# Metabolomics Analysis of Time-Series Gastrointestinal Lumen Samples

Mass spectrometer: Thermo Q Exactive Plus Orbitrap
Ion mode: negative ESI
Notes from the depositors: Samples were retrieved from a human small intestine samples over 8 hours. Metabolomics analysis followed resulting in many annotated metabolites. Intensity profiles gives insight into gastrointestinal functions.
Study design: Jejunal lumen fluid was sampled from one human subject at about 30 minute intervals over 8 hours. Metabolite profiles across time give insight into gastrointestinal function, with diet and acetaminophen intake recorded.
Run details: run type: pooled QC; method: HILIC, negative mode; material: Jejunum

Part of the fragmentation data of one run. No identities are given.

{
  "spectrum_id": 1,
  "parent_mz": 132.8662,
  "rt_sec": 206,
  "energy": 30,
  "mz_values": [64.1812,65.6965,67.3259,69.0144,78.3176,104.4521,132.8661],
  "intensity_values": [192,184,183,180,177,218,10000]
}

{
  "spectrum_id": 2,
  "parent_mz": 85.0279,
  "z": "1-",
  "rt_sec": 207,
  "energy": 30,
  "mz_values": [55.8890,56.8165,77.0986,85.0277],
  "intensity_values": [4329,3999,4800,10000]
}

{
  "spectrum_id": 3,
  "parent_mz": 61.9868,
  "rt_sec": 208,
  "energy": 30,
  "mz_values": [61.9868],
  "intensity_values": [10000]
}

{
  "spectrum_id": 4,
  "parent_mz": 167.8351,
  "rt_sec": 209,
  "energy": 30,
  "mz_values": [132.8662,167.8351],
  "intensity_values": [10000,2042]
}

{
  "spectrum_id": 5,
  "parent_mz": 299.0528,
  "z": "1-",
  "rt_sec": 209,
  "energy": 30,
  "mz_values": [79.8016,91.1556,144.2206,158.4485,162.6176],
  "intensity_values": [6914,8442,10000,9360,8252]
}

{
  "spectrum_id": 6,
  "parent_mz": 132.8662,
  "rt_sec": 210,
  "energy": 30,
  "mz_values": [52.5184,73.0384,82.3655,101.6234,111.4718,132.8662],
  "intensity_values": [175,190,163,160,178,10000]
}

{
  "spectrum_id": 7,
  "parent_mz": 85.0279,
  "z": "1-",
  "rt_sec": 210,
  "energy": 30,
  "mz_values": [50.5703,55.1683,67.0110,85.0279],
  "intensity_values": [1553,1682,1550,10000]
}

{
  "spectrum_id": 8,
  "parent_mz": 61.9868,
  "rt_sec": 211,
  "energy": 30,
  "mz_values": [61.9868],
  "intensity_values": [10000]
}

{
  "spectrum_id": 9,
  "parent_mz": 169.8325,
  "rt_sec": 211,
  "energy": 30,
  "mz_values": [132.8661,134.8637,169.8325],
  "intensity_values": [3318,10000,2871]
}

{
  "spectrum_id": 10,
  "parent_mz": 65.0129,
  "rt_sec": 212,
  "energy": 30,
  "mz_values": [62.4222,65.0129],
  "intensity_values": [138,10000]
}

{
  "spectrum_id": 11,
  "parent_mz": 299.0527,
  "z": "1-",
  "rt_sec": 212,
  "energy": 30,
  "mz_values": [88.0080,114.0545,134.1834,138.7443,154.2162,209.9266,237.6185],
  "intensity_values": [8994,9590,8120,8618,10000,8213,8833]
}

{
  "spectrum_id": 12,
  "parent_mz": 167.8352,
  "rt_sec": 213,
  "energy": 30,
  "mz_values": [132.8662,167.8351],
  "intensity_values": [10000,2017]
}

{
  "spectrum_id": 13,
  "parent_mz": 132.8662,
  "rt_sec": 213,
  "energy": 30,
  "mz_values": [52.1663,132.8662],
  "intensity_values": [164,10000]
}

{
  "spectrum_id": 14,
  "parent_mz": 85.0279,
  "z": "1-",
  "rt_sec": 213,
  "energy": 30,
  "mz_values": [56.7374,68.7132,85.0277],
  "intensity_values": [6147,5247,10000]
}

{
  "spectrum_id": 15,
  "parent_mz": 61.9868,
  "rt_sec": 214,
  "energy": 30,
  "mz_values": [61.9868],
  "intensity_values": [10000]
}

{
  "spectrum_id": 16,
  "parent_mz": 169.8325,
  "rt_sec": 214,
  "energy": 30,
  "mz_values": [132.8662,134.8638,169.8325],
  "intensity_values": [3091,10000,2883]
}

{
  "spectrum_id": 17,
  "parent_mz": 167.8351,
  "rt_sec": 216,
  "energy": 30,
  "mz_values": [132.8662,167.8353],
  "intensity_values": [10000,2128]
}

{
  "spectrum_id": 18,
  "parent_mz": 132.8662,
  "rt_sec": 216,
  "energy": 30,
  "mz_values": [50.5271,55.2330,101.4685,104.8161,126.5849,132.8662],
  "intensity_values": [182,173,173,178,199,10000]
}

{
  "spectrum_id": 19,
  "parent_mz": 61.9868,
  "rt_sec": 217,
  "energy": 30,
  "mz_values": [61.9868],
  "intensity_values": [10000]
}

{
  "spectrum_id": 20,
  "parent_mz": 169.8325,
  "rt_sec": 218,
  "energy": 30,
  "mz_values": [132.8661,134.8638,169.8326],
  "intensity_values": [3047,10000,2664]
}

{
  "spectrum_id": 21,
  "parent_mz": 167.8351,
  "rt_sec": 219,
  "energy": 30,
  "mz_values": [132.8661,167.8351],
  "intensity_values": [10000,2157]
}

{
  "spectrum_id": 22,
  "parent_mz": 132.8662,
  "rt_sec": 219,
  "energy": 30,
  "mz_values": [63.9976,66.9627,72.0401,75.9610,83.9920,103.8570,122.9382,123.8484,124.8360,132.8662],
  "intensity_values": [160,135,139,154,143,147,135,163,166,10000]
}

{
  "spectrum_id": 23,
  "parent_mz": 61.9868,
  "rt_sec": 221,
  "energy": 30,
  "mz_values": [61.9868],
  "intensity_values": [10000]
}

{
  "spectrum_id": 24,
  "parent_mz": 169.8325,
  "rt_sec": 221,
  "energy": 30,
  "mz_values": [132.8662,134.8638,169.8326],
  "intensity_values": [3306,10000,2986]
}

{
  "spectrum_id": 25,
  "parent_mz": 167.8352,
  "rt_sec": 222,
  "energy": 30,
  "mz_values": [132.8662,167.8352],
  "intensity_values": [10000,1796]
}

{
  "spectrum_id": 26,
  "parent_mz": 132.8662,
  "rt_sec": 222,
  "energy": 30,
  "mz_values": [51.1862,52.8593,68.9438,69.7680,75.8714,82.2478,97.8218,132.8661],
  "intensity_values": [232,197,253,189,219,189,193,10000]
}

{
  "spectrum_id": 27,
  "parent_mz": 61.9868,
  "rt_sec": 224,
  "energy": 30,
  "mz_values": [61.9868],
  "intensity_values": [10000]
}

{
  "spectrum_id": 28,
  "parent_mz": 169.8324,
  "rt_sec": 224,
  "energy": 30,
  "mz_values": [132.8661,134.8638,169.8326],
  "intensity_values": [3257,10000,2866]
}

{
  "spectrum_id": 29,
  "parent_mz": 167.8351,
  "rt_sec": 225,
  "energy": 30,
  "mz_values": [132.8662,167.8352],
  "intensity_values": [10000,1932]
}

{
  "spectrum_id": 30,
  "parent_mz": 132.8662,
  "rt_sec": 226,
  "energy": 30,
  "mz_values": [57.0327,87.0434,132.8662],
  "intensity_values": [225,1779,10000]
}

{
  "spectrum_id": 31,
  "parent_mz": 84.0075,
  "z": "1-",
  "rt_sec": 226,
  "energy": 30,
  "mz_values": [62.2896],
  "intensity_values": [10000]
}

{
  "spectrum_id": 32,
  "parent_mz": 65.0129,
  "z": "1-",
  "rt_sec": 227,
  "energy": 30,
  "mz_values": [52.7705,57.8787,65.0129],
  "intensity_values": [105,101,10000]
}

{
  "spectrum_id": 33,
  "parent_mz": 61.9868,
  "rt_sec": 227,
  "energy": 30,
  "mz_values": [61.9868],
  "intensity_values": [10000]
}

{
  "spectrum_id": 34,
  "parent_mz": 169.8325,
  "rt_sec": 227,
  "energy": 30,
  "mz_values": [132.8663,134.8637,169.8324],
  "intensity_values": [3123,10000,2776]
}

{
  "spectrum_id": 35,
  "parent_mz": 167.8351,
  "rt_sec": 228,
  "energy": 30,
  "mz_values": [132.8662,167.8350],
  "intensity_values": [10000,2061]
}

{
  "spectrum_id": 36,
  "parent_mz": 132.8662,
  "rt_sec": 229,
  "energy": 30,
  "mz_values": [52.2797,53.2539,53.3248,87.0435,132.8661],
  "intensity_values": [193,196,202,852,10000]
}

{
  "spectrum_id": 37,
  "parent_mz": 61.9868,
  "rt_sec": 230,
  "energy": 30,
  "mz_values": [61.9867],
  "intensity_values": [10000]
}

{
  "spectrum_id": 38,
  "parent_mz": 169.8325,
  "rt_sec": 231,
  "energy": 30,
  "mz_values": [132.8661,134.8637,169.8325],
  "intensity_values": [3518,10000,2664]
}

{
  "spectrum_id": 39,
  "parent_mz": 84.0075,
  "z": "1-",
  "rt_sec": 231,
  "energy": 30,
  "mz_values": [53.5382,54.7555,66.9038,70.2498],
  "intensity_values": [8242,9795,10000,7905]
}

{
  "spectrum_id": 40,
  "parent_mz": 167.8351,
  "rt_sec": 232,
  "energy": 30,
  "mz_values": [132.8662,167.8348],
  "intensity_values": [10000,1647]
}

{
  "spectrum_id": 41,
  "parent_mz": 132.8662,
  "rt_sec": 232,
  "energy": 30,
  "mz_values": [65.7420,69.0965,73.1364,81.7326,89.1925,91.7581,120.2892,132.8661],
  "intensity_values": [253,203,205,204,208,213,301,10000]
}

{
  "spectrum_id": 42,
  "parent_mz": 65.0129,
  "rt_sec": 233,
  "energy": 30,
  "mz_values": [63.1094,65.0129],
  "intensity_values": [102,10000]
}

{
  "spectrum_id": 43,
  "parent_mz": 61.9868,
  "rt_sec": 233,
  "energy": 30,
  "mz_values": [61.9868],
  "intensity_values": [10000]
}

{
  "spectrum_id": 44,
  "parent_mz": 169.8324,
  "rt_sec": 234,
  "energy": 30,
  "mz_values": [132.8661,134.8637,169.8326],
  "intensity_values": [3389,10000,2844]
}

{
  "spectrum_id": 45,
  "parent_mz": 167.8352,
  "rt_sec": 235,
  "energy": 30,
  "mz_values": [132.8662,167.8351],
  "intensity_values": [10000,1921]
}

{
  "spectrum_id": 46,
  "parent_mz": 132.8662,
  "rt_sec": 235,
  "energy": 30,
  "mz_values": [52.5085,53.7619,57.6158,59.9142,76.7516,83.1080,98.5161,100.5378,108.5071,132.8662],
  "intensity_values": [201,185,231,192,214,199,200,233,243,10000]
}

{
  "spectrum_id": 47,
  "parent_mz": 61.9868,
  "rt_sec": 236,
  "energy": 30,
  "mz_values": [61.9868],
  "intensity_values": [10000]
}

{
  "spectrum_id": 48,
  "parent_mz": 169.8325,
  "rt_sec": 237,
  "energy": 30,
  "mz_values": [132.8663,134.8637,169.8325],
  "intensity_values": [3372,10000,2798]
}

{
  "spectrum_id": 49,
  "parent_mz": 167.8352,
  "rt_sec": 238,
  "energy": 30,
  "mz_values": [124.0391,132.8661,167.8351],
  "intensity_values": [569,10000,2249]
}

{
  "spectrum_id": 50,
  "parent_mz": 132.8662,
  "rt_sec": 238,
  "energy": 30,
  "mz_values": [51.3725,59.6385,61.4599,83.2415,108.6605,132.8661],
  "intensity_values": [202,250,179,228,208,10000]
}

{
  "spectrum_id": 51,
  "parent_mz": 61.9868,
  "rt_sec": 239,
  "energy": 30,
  "mz_values": [61.9868],
  "intensity_values": [10000]
}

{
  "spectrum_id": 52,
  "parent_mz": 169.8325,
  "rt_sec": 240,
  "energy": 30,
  "mz_values": [132.8661,134.8637,169.8324],
  "intensity_values": [3132,10000,2793]
}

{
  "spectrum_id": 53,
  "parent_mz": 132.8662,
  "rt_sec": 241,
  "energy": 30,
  "mz_values": [52.3639,53.1106,53.5559,56.9243,68.1565,78.0329,132.8663],
  "intensity_values": [181,180,170,182,172,170,10000]
}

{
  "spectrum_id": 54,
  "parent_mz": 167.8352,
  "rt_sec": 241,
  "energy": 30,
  "mz_values": [132.8662,167.8350],
  "intensity_values": [10000,2174]
}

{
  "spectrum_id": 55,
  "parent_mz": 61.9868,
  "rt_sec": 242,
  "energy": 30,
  "mz_values": [61.9868],
  "intensity_values": [10000]
}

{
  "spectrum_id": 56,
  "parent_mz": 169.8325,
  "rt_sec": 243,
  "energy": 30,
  "mz_values": [132.8663,134.8637,169.8326],
  "intensity_values": [3816,10000,3259]
}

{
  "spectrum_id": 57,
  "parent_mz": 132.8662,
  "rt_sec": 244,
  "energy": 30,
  "mz_values": [73.5350,91.3235,103.0753,132.8662],
  "intensity_values": [210,195,200,10000]
}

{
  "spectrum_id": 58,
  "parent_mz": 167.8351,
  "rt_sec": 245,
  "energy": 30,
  "mz_values": [132.8662,167.8350],
  "intensity_values": [10000,1923]
}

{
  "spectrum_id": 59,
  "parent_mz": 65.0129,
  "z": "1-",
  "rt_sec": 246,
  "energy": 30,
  "mz_values": [50.7176,54.0620,65.0129],
  "intensity_values": [126,139,10000]
}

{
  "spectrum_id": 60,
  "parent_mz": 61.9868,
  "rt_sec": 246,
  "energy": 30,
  "mz_values": [61.9868],
  "intensity_values": [10000]
}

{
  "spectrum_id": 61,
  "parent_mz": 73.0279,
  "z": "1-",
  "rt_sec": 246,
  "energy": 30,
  "mz_values": [51.6657,64.5151,73.0279],
  "intensity_values": [568,648,10000]
}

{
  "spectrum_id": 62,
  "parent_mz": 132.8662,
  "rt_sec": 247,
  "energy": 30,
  "mz_values": [85.4189,115.1225,123.6594,132.8662],
  "intensity_values": [213,202,210,10000]
}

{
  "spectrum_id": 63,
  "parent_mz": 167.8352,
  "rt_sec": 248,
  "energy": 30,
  "mz_values": [132.8662,167.8349],
  "intensity_values": [10000,1864]
}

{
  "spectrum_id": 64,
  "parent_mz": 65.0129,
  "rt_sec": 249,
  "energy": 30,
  "mz_values": [64.0053,64.9446,65.0129],
  "intensity_values": [178,129,10000]
}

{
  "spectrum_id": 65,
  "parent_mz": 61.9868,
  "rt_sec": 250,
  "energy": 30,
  "mz_values": [61.9868],
  "intensity_values": [10000]
}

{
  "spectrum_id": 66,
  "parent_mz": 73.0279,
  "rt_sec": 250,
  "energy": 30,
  "mz_values": [71.6170,73.0279],
  "intensity_values": [633,10000]
}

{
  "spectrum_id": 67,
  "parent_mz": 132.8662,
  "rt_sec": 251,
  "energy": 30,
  "mz_values": [74.9688,132.8662],
  "intensity_values": [172,10000]
}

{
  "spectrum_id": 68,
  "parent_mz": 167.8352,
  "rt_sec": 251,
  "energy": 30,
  "mz_values": [132.8661,167.8352],
  "intensity_values": [10000,2194]
}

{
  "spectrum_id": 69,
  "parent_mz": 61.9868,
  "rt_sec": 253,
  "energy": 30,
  "mz_values": [61.9868],
  "intensity_values": [10000]
}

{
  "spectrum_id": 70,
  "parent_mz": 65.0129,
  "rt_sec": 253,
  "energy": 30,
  "mz_values": [51.8763,55.1311,65.0129],
  "intensity_values": [141,149,10000]
}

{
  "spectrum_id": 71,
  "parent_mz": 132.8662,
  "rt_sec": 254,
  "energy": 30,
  "mz_values": [66.9250,67.5697,82.7153,132.8662],
  "intensity_values": [171,170,193,10000]
}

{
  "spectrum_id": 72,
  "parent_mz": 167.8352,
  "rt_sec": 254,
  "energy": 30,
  "mz_values": [132.8662,167.8351],
  "intensity_values": [10000,1681]
}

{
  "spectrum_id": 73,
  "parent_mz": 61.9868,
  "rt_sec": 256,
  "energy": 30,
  "mz_values": [61.9868],
  "intensity_values": [10000]
}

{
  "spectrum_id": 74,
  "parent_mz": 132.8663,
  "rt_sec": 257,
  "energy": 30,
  "mz_values": [92.6471,97.3696,132.8662],
  "intensity_values": [175,167,10000]
}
